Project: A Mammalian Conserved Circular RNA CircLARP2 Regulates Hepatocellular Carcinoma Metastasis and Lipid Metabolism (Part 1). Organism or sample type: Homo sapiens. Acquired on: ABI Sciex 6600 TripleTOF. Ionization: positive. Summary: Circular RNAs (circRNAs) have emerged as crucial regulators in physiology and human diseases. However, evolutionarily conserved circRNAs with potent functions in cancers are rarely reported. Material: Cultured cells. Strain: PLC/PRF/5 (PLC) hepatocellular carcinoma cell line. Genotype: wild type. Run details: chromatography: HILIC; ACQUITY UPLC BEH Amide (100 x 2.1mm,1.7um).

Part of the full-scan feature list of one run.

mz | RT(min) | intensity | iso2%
481.141 | 4.20 | 3.6e3 | -
486.121 | 4.20 | 3.4e3 | -
662.343 | 4.20 | 3.2e3 | -
286.047 | 4.20 | 2.7e3 | -
353.187 | 4.20 | 2.7e3 | -
486.052 | 4.20 | 2.4e3 | -
322.053 | 4.21 | 1.7e4 | -
267.997 | 4.21 | 1.4e4 | -
245.051 | 4.21 | 3.3e3 | -
270.108 | 4.22 | 8.3e3 | -
510.039 | 4.22 | 6.9e3 | -
523.051 | 4.22 | 6.8e3 | 32
226.023 | 4.22 | 6.0e3 | -
765.096 | 4.22 | 3.4e3 | -
152.054 | 4.22 | 2.7e3 | -
502.091 | 4.22 | 2.4e3 | -
484.038 | 4.24 | 1.0e4 | -
445.028 | 4.24 | 6.5e3 | -
726.083 | 4.24 | 5.8e3 | -
301.142 | 4.24 | 5.0e3 | -
614.078 | 4.25 | 2.0e4 | -
450.055 | 4.25 | 1.2e4 | 22
616.077 | 4.25 | 6.1e3 | -
655.089 | 4.25 | 5.6e3 | -
654.090 | 4.25 | 4.6e3 | -
219.025 | 4.25 | 4.4e3 | -
603.131 | 4.25 | 3.1e3 | -
395.071 | 4.25 | 2.7e3 | -
598.107 | 4.25 | 2.7e3 | -
783.126 | 4.25 | 2.3e3 | -
158.117 | 4.25 | 2.3e3 | -
918.194 | 4.26 | 8.5e3 | -
749.144 | 4.26 | 7.6e3 | 50
361.087 | 4.26 | 7.6e3 | 22
192.039 | 4.26 | 5.2e3 | -
467.011 | 4.26 | 3.7e3 | -
484.977 | 4.26 | 2.9e3 | -
584.093 | 4.26 | 2.4e3 | -
884.210 | 4.27 | 1.7e4 | 43
982.186 | 4.27 | 1.6e4 | 59
530.138 | 4.27 | 1.5e4 | 23
433.025 | 4.27 | 1.3e4 | 34
1016.169 | 4.27 | 6.0e3 | -
847.119 | 4.27 | 5.8e3 | -
452.990 | 4.27 | 5.0e3 | -
986.179 | 4.27 | 2.8e3 | -
911.113 | 4.28 | 2.0e4 | 58
644.086 | 4.28 | 1.9e4 | 39
813.136 | 4.28 | 1.7e4 | 49
511.020 | 4.28 | 9.1e3 | -
459.062 | 4.28 | 8.7e3 | -
945.097 | 4.28 | 6.7e3 | -
196.073 | 4.28 | 5.9e3 | -
479.033 | 4.28 | 5.0e3 | -
263.977 | 4.28 | 4.3e3 | -
678.070 | 4.28 | 4.2e3 | -
514.970 | 4.28 | 3.2e3 | -
381.059 | 4.28 | 3.2e3 | -
704.977 | 4.30 | 7.3e3 | -
874.026 | 4.30 | 7.0e3 | -
772.962 | 4.30 | 6.9e3 | -
361.955 | 4.30 | 6.4e3 | -
510.024 | 4.30 | 5.8e3 | -
776.046 | 4.30 | 5.7e3 | -
211.013 | 4.30 | 5.2e3 | -
548.033 | 4.30 | 4.6e3 | -
706.974 | 4.30 | 4.4e3 | -
876.020 | 4.30 | 4.2e3 | -
844.033 | 4.30 | 3.9e3 | -
379.920 | 4.30 | 3.7e3 | -
606.998 | 4.30 | 3.6e3 | -
443.899 | 4.30 | 3.5e3 | -
674.985 | 4.30 | 3.4e3 | -
655.014 | 4.30 | 2.6e3 | -
639.850 | 4.30 | 2.5e3 | -
550.029 | 4.30 | 2.4e3 | -
433.975 | 4.30 | 2.3e3 | -
543.006 | 4.30 | 2.2e3 | -
802.950 | 4.31 | 8.1e3 | 69
387.990 | 4.31 | 6.1e3 | -
866.939 | 4.31 | 5.3e3 | 74
673.845 | 4.31 | 4.8e3 | -
681.917 | 4.31 | 4.2e3 | -
583.944 | 4.31 | 4.2e3 | -
737.824 | 4.31 | 3.8e3 | -
675.846 | 4.31 | 3.2e3 | -
264.927 | 4.31 | 2.9e3 | -
575.874 | 4.31 | 2.8e3 | -
378.986 | 4.31 | 2.3e3 | -
112.895 | 4.31 | 2.3e3 | -
339.972 | 4.32 | 1.0e4 | -
633.898 | 4.32 | 1.0e4 | 54
178.872 | 4.32 | 6.4e3 | -
166.949 | 4.32 | 4.6e3 | -
535.924 | 4.32 | 4.2e3 | -
310.845 | 4.32 | 2.9e3 | -
731.875 | 4.33 | 1.1e4 | 67
666.754 | 4.33 | 1.0e4 | -
470.804 | 4.33 | 8.0e3 | -
439.947 | 4.33 | 8.0e3 | -
602.775 | 4.33 | 7.7e3 | -
316.918 | 4.33 | 7.7e3 | -
218.942 | 4.33 | 7.3e3 | -
604.773 | 4.33 | 6.0e3 | -
414.893 | 4.33 | 4.8e3 | -
192.906 | 4.33 | 4.5e3 | -
308.846 | 4.33 | 4.3e3 | -
504.801 | 4.33 | 4.1e3 | -
656.830 | 4.33 | 3.5e3 | -
362.900 | 4.33 | 3.0e3 | -
341.972 | 4.33 | 2.9e3 | -
770.892 | 4.33 | 2.5e3 | -
558.852 | 4.33 | 2.5e3 | -
290.880 | 4.34 | 7.0e3 | -
512.869 | 4.34 | 6.2e3 | 51
568.778 | 4.34 | 6.0e3 | -
476.960 | 4.34 | 5.0e3 | -
960.685 | 4.34 | 4.9e3 | 101
570.778 | 4.34 | 4.1e3 | -
472.798 | 4.34 | 2.8e3 | -
514.828 | 4.34 | 2.4e3 | -
292.881 | 4.34 | 2.3e3 | -
1116.703 | 4.35 | 1.1e4 | 94
234.193 | 4.35 | 1.0e4 | -
372.826 | 4.35 | 8.8e3 | -
764.730 | 4.35 | 8.0e3 | 79
610.848 | 4.35 | 7.3e3 | 48
140.935 | 4.35 | 6.6e3 | -
862.708 | 4.35 | 6.0e3 | 85
668.757 | 4.35 | 5.9e3 | -
1058.659 | 4.35 | 4.8e3 | 91
331.865 | 4.35 | 4.6e3 | -
392.903 | 4.35 | 4.5e3 | -
374.825 | 4.35 | 4.3e3 | -
438.950 | 4.35 | 4.0e3 | -
506.797 | 4.35 | 3.6e3 | -
472.805 | 4.35 | 3.5e3 | -
1156.640 | 4.35 | 3.2e3 | -
584.810 | 4.35 | 3.1e3 | -
606.769 | 4.35 | 3.1e3 | -
612.805 | 4.35 | 3.0e3 | 53
798.724 | 4.35 | 2.8e3 | -
670.754 | 4.35 | 2.3e3 | -
1018.726 | 4.36 | 1.6e4 | 92
728.797 | 4.36 | 1.1e4 | 21
826.770 | 4.36 | 9.9e3 | -
434.864 | 4.36 | 9.7e3 | 12
924.749 | 4.36 | 7.6e3 | -
1022.722 | 4.36 | 6.3e3 | 34
433.867 | 4.36 | 5.3e3 | -
1120.698 | 4.36 | 3.5e3 | 35
166.952 | 4.36 | 3.2e3 | -
1158.638 | 4.36 | 2.9e3 | -
527.208 | 4.36 | 2.8e3 | -
768.729 | 4.36 | 2.4e3 | -
136.521 | 4.37 | 4.0e3 | -
486.832 | 4.37 | 3.0e3 | -
645.921 | 4.37 | 2.6e3 | -
893.847 | 4.39 | 1.7e4 | 64
991.819 | 4.39 | 1.2e4 | 59
1089.797 | 4.39 | 5.9e3 | 84
351.993 | 4.39 | 5.7e3 | -
799.871 | 4.39 | 4.6e3 | -
547.949 | 4.39 | 4.5e3 | -
1189.772 | 4.39 | 3.6e3 | 50
995.817 | 4.39 | 3.4e3 | -
155.566 | 4.39 | 3.0e3 | -
1033.756 | 4.39 | 2.6e3 | -
1187.774 | 4.39 | 2.6e3 | -
1031.755 | 4.39 | 2.5e3 | -
708.822 | 4.39 | 2.3e3 | -
772.964 | 4.40 | 1.1e4 | -
407.960 | 4.40 | 1.0e4 | -
964.915 | 4.40 | 6.0e3 | 82
737.831 | 4.40 | 4.8e3 | -
505.936 | 4.40 | 4.2e3 | -
309.984 | 4.40 | 4.1e3 | -
212.010 | 4.40 | 3.6e3 | -
673.845 | 4.40 | 3.6e3 | -
619.019 | 4.40 | 3.4e3 | -
541.876 | 4.40 | 3.2e3 | -
1064.898 | 4.40 | 2.7e3 | -
463.978 | 4.40 | 2.7e3 | -
739.823 | 4.40 | 2.6e3 | -
933.780 | 4.40 | 2.5e3 | -
866.939 | 4.41 | 9.3e3 | 66
361.956 | 4.41 | 6.0e3 | -
479.033 | 4.41 | 5.5e3 | -
387.990 | 4.41 | 5.5e3 | -
423.067 | 4.41 | 5.3e3 | -
509.022 | 4.41 | 5.2e3 | -
325.090 | 4.41 | 4.5e3 | -
583.943 | 4.41 | 3.9e3 | -
745.065 | 4.41 | 3.6e3 | -
485.966 | 4.41 | 3.0e3 | -
155.563 | 4.41 | 3.0e3 | -
363.955 | 4.41 | 2.6e3 | -
379.921 | 4.41 | 2.6e3 | -
290.014 | 4.41 | 2.4e3 | -
913.113 | 4.42 | 1.7e4 | -
112.052 | 4.42 | 1.4e4 | -
984.188 | 4.42 | 1.4e4 | -
459.062 | 4.42 | 8.6e3 | -
494.138 | 4.42 | 7.2e3 | -
263.979 | 4.42 | 5.4e3 | -
816.131 | 4.42 | 4.3e3 | -
207.373 | 4.42 | 3.5e3 | -
381.056 | 4.42 | 3.5e3 | -
606.122 | 4.42 | 2.6e3 | -
726.092 | 4.42 | 2.5e3 | -
1053.264 | 4.43 | 2.0e4 | 70
433.027 | 4.43 | 1.9e4 | 29
530.136 | 4.43 | 1.9e4 | 24
717.159 | 4.43 | 1.2e4 | -
886.212 | 4.43 | 1.2e4 | -
580.094 | 4.43 | 1.1e4 | 30
450.993 | 4.43 | 8.1e3 | -
550.105 | 4.43 | 6.5e3 | -
452.990 | 4.43 | 5.1e3 | -
868.238 | 4.43 | 4.6e3 | -
411.046 | 4.43 | 4.2e3 | -
514.968 | 4.43 | 3.6e3 | -
731.120 | 4.43 | 3.3e3 | -
620.041 | 4.43 | 2.7e3 | -
393.018 | 4.44 | 1.4e4 | -
634.126 | 4.44 | 5.2e3 | -
699.189 | 4.44 | 3.5e3 | -
395.017 | 4.44 | 3.1e3 | -
417.055 | 4.44 | 3.0e3 | -
465.077 | 4.45 | 1.7e4 | -
69.069 | 4.45 | 1.4e4 | -
223.971 | 4.45 | 1.3e4 | -
361.088 | 4.45 | 1.1e4 | -
192.038 | 4.45 | 8.6e3 | -
339.097 | 4.45 | 3.4e3 | -
467.075 | 4.45 | 3.1e3 | -
514.166 | 4.45 | 2.7e3 | -
219.028 | 4.45 | 2.5e3 | -
189.133 | 4.46 | 1.4e4 | -
257.145 | 4.46 | 1.4e4 | -
216.037 | 4.46 | 3.1e3 | -
301.142 | 4.48 | 6.1e3 | -
481.031 | 4.48 | 4.9e3 | -
373.173 | 4.49 | 1.3e4 | -
262.052 | 4.49 | 1.1e4 | -
553.091 | 4.49 | 5.0e3 | 43
449.100 | 4.49 | 2.8e3 | -
178.086 | 4.49 | 2.6e3 | -
103.053 | 4.49 | 2.4e3 | -
202.106 | 4.50 | 1.5e4 | -
184.095 | 4.50 | 7.3e3 | -
182.054 | 4.50 | 5.6e3 | -
513.155 | 4.50 | 5.1e3 | -
230.071 | 4.50 | 4.6e3 | -
357.196 | 4.50 | 3.2e3 | -
537.116 | 4.50 | 2.6e3 | -
96.042 | 4.50 | 2.3e3 | -
186.075 | 4.51 | 2.0e4 | -
168.065 | 4.51 | 1.1e4 | -
335.219 | 4.51 | 1.0e4 | -
457.246 | 4.51 | 7.7e3 | -
144.064 | 4.51 | 6.8e3 | -
221.143 | 4.51 | 3.8e3 | -
203.138 | 4.51 | 3.6e3 | -
276.962 | 4.51 | 3.2e3 | -
243.103 | 4.51 | 2.6e3 | -
217.465 | 4.52 | 2.0e4 | -
181.047 | 4.52 | 1.6e4 | -
85.027 | 4.52 | 1.2e4 | -
222.096 | 4.52 | 1.2e4 | -
674.381 | 4.52 | 3.8e3 | -
144.104 | 4.53 | 7.2e3 | -
241.120 | 4.53 | 4.8e3 | -
126.055 | 4.53 | 4.0e3 | -
279.065 | 4.54 | 4.5e3 | -
435.033 | 4.54 | 2.8e3 | -
221.094 | 4.54 | 2.4e3 | -
149.023 | 4.54 | 2.3e3 | -
225.969 | 4.55 | 1.2e4 | -
286.106 | 4.55 | 7.4e3 | -
230.919 | 4.55 | 3.7e3 | -
221.089 | 4.55 | 3.1e3 | -
263.054 | 4.55 | 2.7e3 | -
155.009 | 4.55 | 2.5e3 | -
187.079 | 4.55 | 2.4e3 | -
397.077 | 4.56 | 1.1e4 | -
382.020 | 4.56 | 3.9e3 | -
120.065 | 4.56 | 2.6e3 | -
344.066 | 4.57 | 5.4e3 | 17
354.200 | 4.57 | 5.2e3 | -
227.970 | 4.57 | 3.4e3 | -
230.922 | 4.57 | 3.2e3 | -
124.023 | 4.57 | 2.6e3 | -
209.995 | 4.58 | 8.4e3 | -
188.070 | 4.58 | 7.3e3 | -
106.049 | 4.58 | 3.2e3 | -
355.153 | 4.58 | 2.8e3 | -
102.054 | 4.59 | 7.4e3 | -
229.154 | 4.59 | 5.6e3 | -
148.042 | 4.59 | 5.2e3 | -
61.010 | 4.59 | 2.8e3 | -
276.045 | 4.59 | 2.3e3 | -
87.026 | 4.60 | 4.8e3 | -
248.027 | 4.60 | 3.7e3 | -
121.104 | 4.60 | 2.9e3 | -
321.076 | 4.60 | 2.5e3 | -
375.005 | 4.60 | 2.5e3 | -
381.026 | 4.60 | 2.3e3 | -
337.053 | 4.62 | 9.5e3 | -
246.133 | 4.62 | 6.5e3 | -
271.066 | 4.62 | 2.7e3 | -
254.158 | 4.63 | 1.2e4 | -
417.213 | 4.63 | 8.8e3 | 8
188.005 | 4.63 | 4.8e3 | -
194.020 | 4.63 | 4.8e3 | -
359.036 | 4.63 | 3.9e3 | 24
455.169 | 4.63 | 3.1e3 | -
72.081 | 4.63 | 3.0e3 | -
146.164 | 4.63 | 2.5e3 | -
520.507 | 4.63 | 2.3e3 | -
102.091 | 4.64 | 9.2e3 | -
94.065 | 4.64 | 5.8e3 | -
349.073 | 4.66 | 5.0e3 | -
441.146 | 4.66 | 3.1e3 | -
397.181 | 4.66 | 2.5e3 | -
312.093 | 4.68 | 3.5e3 | -
324.057 | 4.68 | 2.6e3 | -
371.053 | 4.68 | 2.4e3 | -
307.031 | 4.69 | 4.1e3 | -
361.089 | 4.70 | 9.7e3 | -
144.101 | 4.70 | 8.4e3 | -
200.028 | 4.70 | 7.6e3 | -
175.118 | 4.70 | 6.8e3 | -
161.127 | 4.70 | 5.9e3 | -
188.174 | 4.70 | 4.3e3 | -
263.145 | 4.70 | 3.9e3 | -
184.058 | 4.71 | 1.7e4 | -
206.039 | 4.71 | 1.6e4 | -
166.046 | 4.71 | 8.1e3 | -
232.168 | 4.71 | 8.0e3 | -
383.069 | 4.71 | 6.2e3 | -
98.975 | 4.71 | 5.6e3 | -
389.089 | 4.71 | 4.1e3 | -
345.111 | 4.71 | 2.8e3 | -
566.118 | 4.71 | 2.7e3 | -
588.109 | 4.71 | 2.5e3 | -
922.455 | 4.71 | 2.3e3 | -
405.059 | 4.72 | 6.3e3 | -
764.330 | 4.72 | 3.4e3 | 16
604.085 | 4.72 | 2.6e3 | -
399.044 | 4.72 | 2.6e3 | -
421.036 | 4.74 | 9.1e3 | -
439.007 | 4.74 | 2.5e3 | -
492.121 | 4.74 | 2.3e3 | -
424.992 | 4.75 | 1.3e4 | -
620.056 | 4.75 | 7.9e3 | -
519.013 | 4.75 | 6.3e3 | -
160.900 | 4.75 | 3.4e3 | -
534.986 | 4.76 | 1.9e4 | -
208.012 | 4.76 | 1.2e4 | -
417.965 | 4.76 | 8.3e3 | -
828.916 | 4.76 | 5.5e3 | -
613.917 | 4.76 | 4.6e3 | -
319.988 | 4.76 | 3.7e3 | -
473.874 | 4.76 | 3.6e3 | -
718.922 | 4.76 | 3.5e3 | -
241.994 | 4.76 | 2.9e3 | -
419.962 | 4.76 | 2.5e3 | -
421.920 | 4.77 | 1.7e4 | -
323.946 | 4.77 | 1.4e4 | -
631.890 | 4.77 | 1.3e4 | 20
337.961 | 4.77 | 1.1e4 | -
531.914 | 4.77 | 1.0e4 | -
192.906 | 4.77 | 9.2e3 | -
318.918 | 4.77 | 5.9e3 | -
403.964 | 4.77 | 5.9e3 | -
533.913 | 4.77 | 4.8e3 | -
325.942 | 4.77 | 4.3e3 | -
731.866 | 4.77 | 3.7e3 | -
711.892 | 4.77 | 3.6e3 | -
220.941 | 4.77 | 3.6e3 | -
394.901 | 4.77 | 2.9e3 | -
650.781 | 4.77 | 2.7e3 | -
376.927 | 4.77 | 2.6e3 | -
290.883 | 4.79 | 1.2e4 | -
715.851 | 4.79 | 1.2e4 | 48
372.828 | 4.79 | 1.2e4 | 41
470.802 | 4.79 | 1.1e4 | 48
392.903 | 4.79 | 9.4e3 | -
617.870 | 4.79 | 8.7e3 | 58
602.775 | 4.79 | 5.4e3 | -
584.811 | 4.79 | 5.4e3 | -
305.988 | 4.79 | 5.0e3 | -
604.774 | 4.79 | 4.2e3 | -
292.879 | 4.79 | 4.2e3 | -
599.914 | 4.79 | 3.5e3 | -
697.892 | 4.79 | 3.2e3 | 99
504.802 | 4.79 | 2.9e3 | -
710.818 | 4.79 | 2.6e3 | -
506.799 | 4.79 | 2.4e3 | -
